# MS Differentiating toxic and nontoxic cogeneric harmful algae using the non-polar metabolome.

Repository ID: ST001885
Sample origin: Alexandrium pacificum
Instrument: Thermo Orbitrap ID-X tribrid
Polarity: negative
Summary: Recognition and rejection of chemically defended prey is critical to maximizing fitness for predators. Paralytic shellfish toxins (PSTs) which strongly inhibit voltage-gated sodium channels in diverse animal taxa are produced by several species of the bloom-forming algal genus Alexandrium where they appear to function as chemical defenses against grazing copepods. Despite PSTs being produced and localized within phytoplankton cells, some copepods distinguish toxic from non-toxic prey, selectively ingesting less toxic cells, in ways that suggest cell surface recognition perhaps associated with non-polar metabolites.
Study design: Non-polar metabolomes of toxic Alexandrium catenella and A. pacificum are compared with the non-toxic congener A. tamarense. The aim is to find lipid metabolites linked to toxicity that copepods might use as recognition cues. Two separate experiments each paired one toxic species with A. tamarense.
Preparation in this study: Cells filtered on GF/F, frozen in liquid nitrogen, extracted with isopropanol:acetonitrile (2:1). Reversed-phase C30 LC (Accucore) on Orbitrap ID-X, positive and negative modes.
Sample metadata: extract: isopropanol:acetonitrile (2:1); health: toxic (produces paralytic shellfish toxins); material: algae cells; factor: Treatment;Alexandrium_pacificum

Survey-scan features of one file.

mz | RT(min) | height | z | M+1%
846.574 | 3.06 | 3.0e5 | 1 | 54
395.317 | 3.06 | 1.2e5 | - | -
931.689 | 3.07 | 4.1e5 | 1 | 58
883.483 | 3.07 | 2.6e5 | 1 | 50
797.451 | 3.07 | 2.2e5 | 1 | 60
891.657 | 3.07 | 1.2e5 | - | -
958.567 | 3.07 | 1.2e5 | - | -
224.996 | 3.07 | 1.2e5 | - | -
764.436 | 3.08 | 6.3e5 | 1 | 44
781.478 | 3.08 | 5.8e5 | 1 | 48
1093.617 | 3.08 | 5.5e5 | 1 | 68
619.436 | 3.08 | 3.9e5 | 1 | 49
499.320 | 3.08 | 2.4e5 | - | -
779.466 | 3.08 | 2.0e5 | - | -
805.466 | 3.08 | 1.7e5 | - | -
802.548 | 3.08 | 1.6e5 | - | -
308.998 | 3.08 | 1.5e5 | - | -
673.468 | 3.09 | 4.8e5 | 1 | 50
605.397 | 3.09 | 4.5e5 | 1 | 36
672.497 | 3.09 | 4.4e5 | 1 | 45
816.481 | 3.09 | 3.9e5 | 1 | 45
159.975 | 3.09 | 3.8e5 | - | -
803.441 | 3.09 | 3.5e5 | 1 | 48
704.495 | 3.09 | 3.5e5 | 1 | 44
715.455 | 3.09 | 2.7e5 | 1 | 33
623.525 | 3.09 | 2.6e5 | - | -
612.430 | 3.09 | 2.3e5 | - | -
641.463 | 3.09 | 2.2e5 | 1 | 60
792.473 | 3.09 | 2.0e5 | 1 | 58
679.434 | 3.09 | 1.8e5 | 1 | 47
737.594 | 3.09 | 1.6e5 | - | -
502.355 | 3.09 | 1.6e5 | - | -
1072.519 | 3.09 | 1.6e5 | 1 | 69
929.473 | 3.09 | 1.6e5 | - | -
692.443 | 3.09 | 1.5e5 | - | -
387.026 | 3.09 | 1.3e5 | - | -
887.478 | 3.09 | 1.3e5 | 1 | 55
937.534 | 3.09 | 1.3e5 | - | -
625.541 | 3.09 | 1.3e5 | 1 | 55
777.425 | 3.09 | 1.2e5 | - | -
673.409 | 3.09 | 1.2e5 | - | -
791.511 | 3.10 | 4.7e5 | 1 | 70
384.189 | 3.10 | 4.2e5 | 1 | 26
702.472 | 3.10 | 2.7e5 | - | -
381.195 | 3.10 | 2.3e5 | - | -
567.462 | 3.10 | 2.2e5 | - | -
1543.056 | 3.10 | 2.2e5 | 1 | 95
231.932 | 3.10 | 2.0e5 | - | -
927.617 | 3.10 | 1.7e5 | - | -
1688.096 | 3.10 | 1.2e5 | - | -
817.433 | 3.10 | 1.2e5 | - | -
861.514 | 3.10 | 1.2e5 | 1 | 57
509.459 | 3.11 | 7.4e5 | - | -
567.499 | 3.11 | 6.0e5 | 1 | 37
855.595 | 3.11 | 5.2e5 | 1 | 48
703.456 | 3.11 | 4.8e5 | - | -
283.265 | 3.11 | 2.7e5 | - | -
760.454 | 3.11 | 2.3e5 | - | -
953.494 | 3.11 | 2.2e5 | - | -
291.008 | 3.11 | 1.4e5 | - | -
725.500 | 3.11 | 1.3e5 | - | -
156.981 | 3.11 | 1.2e5 | - | -
648.484 | 3.11 | 1.2e5 | - | -
551.033 | 3.11 | 1.1e5 | - | -
455.014 | 3.11 | 1.1e5 | - | -
1612.010 | 3.11 | 1.1e5 | - | -
790.548 | 3.11 | 6.4e5 | 1 | 55
796.504 | 3.11 | 4.0e5 | 1 | 53
896.517 | 3.11 | 2.0e5 | - | -
744.459 | 3.11 | 1.9e5 | - | -
778.457 | 3.11 | 1.6e5 | - | -
719.452 | 3.11 | 1.5e5 | - | -
1674.101 | 3.11 | 1.4e5 | - | -
762.462 | 3.11 | 1.3e5 | - | -
788.486 | 3.12 | 5.4e5 | - | -
749.569 | 3.12 | 3.0e5 | 1 | 44
173.435 | 3.12 | 2.3e5 | - | -
707.583 | 3.12 | 1.7e5 | - | -
1253.773 | 3.12 | 1.6e5 | 1 | 78
705.453 | 3.12 | 1.4e5 | - | -
662.446 | 3.13 | 6.3e5 | - | -
704.459 | 3.13 | 2.5e5 | - | -
1131.667 | 3.13 | 1.2e5 | - | -
939.530 | 3.14 | 5.7e5 | 1 | 65
763.389 | 3.14 | 3.5e5 | 1 | 59
549.490 | 3.14 | 2.5e5 | - | -
607.530 | 3.14 | 2.5e5 | - | -
813.483 | 3.15 | 5.7e5 | 1 | 50
1559.981 | 3.15 | 4.7e5 | 1 | 102
729.471 | 3.15 | 4.7e5 | 1 | 48
1055.595 | 3.15 | 3.2e5 | 1 | 47
678.495 | 3.15 | 3.0e5 | - | -
1031.595 | 3.15 | 2.4e5 | 1 | 50
792.514 | 3.15 | 2.2e5 | - | -
743.558 | 3.15 | 1.8e5 | - | -
679.456 | 3.15 | 1.2e5 | - | -
791.501 | 3.16 | 4.4e5 | - | -
651.557 | 3.16 | 4.1e5 | 1 | 54
647.453 | 3.16 | 2.1e5 | 1 | 46
481.463 | 3.16 | 1.9e5 | - | -
